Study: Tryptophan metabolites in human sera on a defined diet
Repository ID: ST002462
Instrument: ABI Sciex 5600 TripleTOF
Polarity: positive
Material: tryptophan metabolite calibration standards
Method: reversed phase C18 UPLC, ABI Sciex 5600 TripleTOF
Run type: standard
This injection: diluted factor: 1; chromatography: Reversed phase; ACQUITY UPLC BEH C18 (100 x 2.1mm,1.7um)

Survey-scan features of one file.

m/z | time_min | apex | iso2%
258.131 | 17.71 | 1.0e2 | -
311.219 | 17.71 | 9.9e1 | -
177.075 | 17.71 | 7.6e1 | -
293.242 | 17.71 | 7.4e1 | -
161.115 | 17.71 | 6.3e1 | -
174.100 | 17.71 | 6.0e1 | -
329.199 | 17.71 | 5.6e1 | -
56.968 | 17.71 | 5.6e1 | -
295.152 | 17.75 | 9.5e1 | -
255.154 | 17.75 | 9.3e1 | -
144.997 | 17.75 | 7.9e1 | -
81.058 | 17.75 | 7.3e1 | -
157.141 | 17.75 | 7.1e1 | -
143.121 | 17.75 | 6.6e1 | -
359.341 | 17.79 | 1.6e2 | -
229.225 | 17.79 | 1.0e2 | -
341.198 | 17.79 | 9.6e1 | -
165.109 | 17.79 | 9.2e1 | -
193.108 | 17.79 | 9.2e1 | -
118.098 | 17.83 | 2.5e2 | -
185.135 | 17.83 | 2.3e2 | -
237.138 | 17.83 | 2.3e2 | -
213.134 | 17.83 | 2.2e2 | -
383.344 | 17.83 | 2.2e2 | -
327.241 | 17.83 | 2.1e2 | -
442.357 | 17.83 | 2.0e2 | -
223.194 | 17.83 | 1.8e2 | -
115.104 | 17.83 | 1.8e2 | -
187.081 | 17.83 | 1.7e2 | -
178.142 | 17.83 | 1.7e2 | -
351.296 | 17.83 | 1.7e2 | -
169.104 | 17.83 | 1.6e2 | -
155.122 | 17.83 | 1.6e2 | -
235.160 | 17.83 | 1.6e2 | -
157.101 | 17.83 | 1.5e2 | -
240.225 | 17.83 | 1.5e2 | -
283.148 | 17.83 | 1.5e2 | -
170.115 | 17.83 | 1.4e2 | -
239.154 | 17.83 | 1.4e2 | -
193.180 | 17.83 | 1.4e2 | -
194.141 | 17.83 | 1.4e2 | -
365.238 | 17.83 | 1.4e2 | -
153.107 | 17.83 | 1.4e2 | -
253.246 | 17.83 | 1.3e2 | -
277.174 | 17.83 | 1.3e2 | -
355.156 | 17.83 | 1.3e2 | -
123.093 | 17.83 | 1.3e2 | -
239.265 | 17.83 | 1.3e2 | -
184.907 | 17.83 | 1.2e2 | -
97.073 | 17.83 | 1.2e2 | -
257.167 | 17.83 | 1.1e2 | -
241.134 | 17.83 | 1.1e2 | -
121.040 | 17.83 | 1.1e2 | -
217.185 | 17.83 | 1.1e2 | -
165.084 | 17.83 | 1.0e2 | -
211.193 | 17.83 | 1.0e2 | -
323.187 | 17.83 | 9.8e1 | -
132.078 | 17.83 | 8.8e1 | -
186.136 | 17.83 | 8.1e1 | -
216.946 | 17.83 | 8.0e1 | -
375.337 | 17.83 | 7.6e1 | -
235.233 | 17.83 | 7.2e1 | -
91.020 | 17.83 | 6.6e1 | -
169.141 | 17.83 | 6.4e1 | -
129.081 | 17.86 | 8.3e1 | -
133.114 | 17.86 | 5.9e1 | -
309.208 | 17.86 | 5.6e1 | -
325.313 | 18.06 | 2.0e2 | -
233.130 | 18.06 | 1.5e2 | -
157.139 | 18.06 | 6.6e1 | -
137.110 | 18.06 | 6.1e1 | -
105.079 | 18.06 | 5.4e1 | -
215.115 | 18.09 | 1.1e2 | -
74.066 | 18.09 | 7.1e1 | -
178.141 | 18.09 | 5.1e1 | -
110.069 | 18.09 | 4.7e1 | -
371.364 | 18.13 | 2.5e2 | -
136.076 | 18.13 | 2.4e2 | -
275.196 | 18.13 | 2.3e2 | -
241.281 | 18.13 | 2.3e2 | -
270.313 | 18.13 | 2.3e2 | -
283.208 | 18.13 | 2.2e2 | -
443.395 | 18.13 | 2.1e2 | -
170.112 | 18.13 | 2.1e2 | -
140.002 | 18.13 | 2.1e2 | -
367.212 | 18.13 | 2.1e2 | -
193.180 | 18.13 | 2.0e2 | -
167.052 | 18.13 | 2.0e2 | -
130.978 | 18.13 | 2.0e2 | -
218.135 | 18.13 | 1.9e2 | -
430.300 | 18.13 | 1.9e2 | -
145.969 | 18.13 | 1.9e2 | -
164.161 | 18.13 | 1.9e2 | -
257.278 | 18.13 | 1.8e2 | -
371.276 | 18.13 | 1.8e2 | -
357.195 | 18.13 | 1.8e2 | -
193.144 | 18.13 | 1.7e2 | -
221.179 | 18.13 | 1.6e2 | -
211.194 | 18.13 | 1.5e2 | -
461.391 | 18.13 | 1.5e2 | -
242.313 | 18.13 | 1.5e2 | -
171.098 | 18.13 | 1.4e2 | -
200.095 | 18.13 | 1.4e2 | -
91.513 | 18.13 | 1.4e2 | -
235.122 | 18.13 | 1.4e2 | -
168.090 | 18.13 | 1.4e2 | -
242.151 | 18.13 | 1.4e2 | -
293.169 | 18.13 | 1.4e2 | -
157.100 | 18.13 | 1.3e2 | -
224.096 | 18.13 | 1.3e2 | -
194.136 | 18.13 | 1.3e2 | -
191.128 | 18.13 | 1.3e2 | -
147.129 | 18.13 | 1.2e2 | -
265.211 | 18.13 | 1.2e2 | -
257.168 | 18.13 | 1.2e2 | -
111.127 | 18.13 | 1.2e2 | -
163.129 | 18.13 | 1.2e2 | -
153.070 | 18.13 | 1.2e2 | -
355.116 | 18.13 | 1.1e2 | -
325.199 | 18.13 | 1.1e2 | -
135.940 | 18.13 | 1.1e2 | -
90.984 | 18.13 | 1.1e2 | -
133.943 | 18.13 | 1.0e2 | -
137.127 | 18.13 | 9.9e1 | -
350.298 | 18.13 | 9.9e1 | -
211.119 | 18.13 | 9.8e1 | -
265.175 | 18.13 | 9.5e1 | -
117.080 | 18.13 | 9.5e1 | -
132.079 | 18.13 | 9.4e1 | -
217.183 | 18.13 | 8.6e1 | -
102.963 | 18.13 | 8.0e1 | -
383.216 | 18.13 | 6.8e1 | -
372.149 | 18.13 | 6.7e1 | -
145.945 | 18.13 | 6.7e1 | -
271.297 | 18.13 | 5.9e1 | -
367.348 | 18.17 | 2.1e2 | -
70.997 | 18.17 | 1.7e2 | -
121.113 | 18.17 | 1.4e2 | -
201.096 | 18.17 | 1.4e2 | -
197.102 | 18.17 | 1.2e2 | -
496.489 | 18.17 | 1.2e2 | -
241.137 | 18.17 | 1.1e2 | -
183.094 | 18.17 | 9.9e1 | -
144.996 | 18.17 | 9.1e1 | -
140.108 | 18.17 | 9.1e1 | -
56.015 | 18.17 | 8.7e1 | -
237.173 | 18.17 | 6.0e1 | -
89.946 | 18.17 | 5.9e1 | -
158.134 | 18.17 | 5.8e1 | -
141.973 | 18.21 | 6.2e1 | -
54.036 | 18.25 | 1.2e2 | -
144.081 | 18.25 | 7.3e1 | -
281.206 | 18.25 | 7.1e1 | -
112.967 | 18.32 | 1.5e2 | -
357.327 | 18.32 | 1.4e2 | -
178.179 | 18.32 | 1.4e2 | -
239.158 | 18.32 | 1.0e2 | -
245.109 | 18.32 | 9.7e1 | -
291.195 | 18.32 | 9.6e1 | -
251.119 | 18.32 | 9.2e1 | -
135.130 | 18.32 | 7.1e1 | -
133.115 | 18.32 | 7.0e1 | -
213.135 | 18.36 | 2.4e2 | -
209.106 | 18.36 | 2.2e2 | -
341.138 | 18.36 | 2.1e2 | -
140.083 | 18.36 | 2.0e2 | -
103.965 | 18.36 | 2.0e2 | -
311.186 | 18.36 | 1.8e2 | -
234.119 | 18.36 | 1.6e2 | -
128.972 | 18.36 | 1.6e2 | -
185.005 | 18.36 | 1.5e2 | -
253.173 | 18.36 | 1.5e2 | -
229.243 | 18.36 | 1.4e2 | -
144.010 | 18.36 | 1.4e2 | -
240.225 | 18.36 | 1.4e2 | -
189.077 | 18.36 | 1.4e2 | -
95.093 | 18.36 | 1.2e2 | -
197.141 | 18.36 | 1.2e2 | -
167.124 | 18.36 | 1.1e2 | -
97.073 | 18.36 | 1.1e2 | -
223.092 | 18.36 | 1.1e2 | -
150.042 | 18.36 | 1.0e2 | -
249.140 | 18.36 | 9.8e1 | -
95.057 | 18.36 | 9.8e1 | -
131.131 | 18.36 | 9.5e1 | -
91.020 | 18.36 | 7.6e1 | -
207.162 | 18.36 | 7.0e1 | -
133.041 | 18.36 | 6.4e1 | -
122.975 | 18.36 | 6.2e1 | -
97.110 | 18.36 | 5.5e1 | -
285.310 | 18.36 | 4.7e1 | -
269.169 | 18.40 | 1.2e2 | -
207.197 | 18.40 | 9.7e1 | -
147.106 | 18.40 | 7.0e1 | -
303.180 | 18.40 | 6.7e1 | -
199.192 | 18.44 | 1.5e2 | -
123.058 | 18.44 | 9.6e1 | -
273.201 | 18.48 | 1.9e2 | -
125.104 | 18.48 | 1.3e2 | -
61.011 | 18.48 | 1.2e2 | -
